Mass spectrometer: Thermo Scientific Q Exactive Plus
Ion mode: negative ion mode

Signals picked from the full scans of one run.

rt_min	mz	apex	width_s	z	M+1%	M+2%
0.85	255.073	3.1e5	6	-	-	-
0.85	248.078	3.0e5	5	-	-	-
0.85	198.041	3.0e5	2	-	-	-
0.85	116.035	2.9e5	2	-	-	-
0.85	215.056	2.9e5	4	-	-	-
0.85	249.062	2.8e5	6	-	-	-
0.85	273.110	2.7e5	4	-	-	-
0.85	234.099	2.4e5	2	-	-	-
0.85	283.104	2.0e5	13	-	-	-
0.85	346.126	1.6e5	5	-	-	-
0.86	159.067	8.5e5	8	-	-	-
0.86	173.009	4.2e5	5	-	-	-
0.87	157.014	6.1e5	5	-	-	-
0.89	413.131	2.5e5	6	-	-	-
0.89	176.003	1.6e5	4	-	-	-
0.89	259.023	1.2e5	6	-	-	-
0.89	204.034	1.1e5	5	-	-	-
0.90	368.099	8.5e5	5	-	-	-
0.90	217.012	6.7e5	3	-	-	-
0.90	331.115	6.3e5	4	-	-	-
0.90	172.986	5.5e5	5	-	-	-
0.90	277.060	4.8e5	5	-	-	-
0.90	200.057	4.7e5	4	-	-	-
0.90	179.002	4.5e5	4	-	-	-
0.90	203.005	3.7e5	4	-	-	-
0.90	265.093	3.6e5	5	-	-	-
0.90	218.983	3.2e5	4	-	-	-
0.90	277.120	2.9e5	7	-	-	-
0.90	354.141	2.2e5	5	-	-	-
0.90	195.034	2.0e5	3	-	-	-
0.90	253.093	1.9e5	5	-	-	-
0.90	156.999	1.8e5	3	-	-	-
0.90	185.046	1.5e5	5	-	-	-
0.90	433.147	1.5e5	4	-	-	-
0.90	251.995	1.3e5	4	-	-	-
0.90	253.131	1.3e5	5	-	-	-
0.90	334.076	1.2e5	5	-	-	-
0.90	95.014	1.2e5	5	-	-	-
0.91	147.066	1.0e6	5	-	-	-
0.91	130.051	5.6e5	9	-	-	-
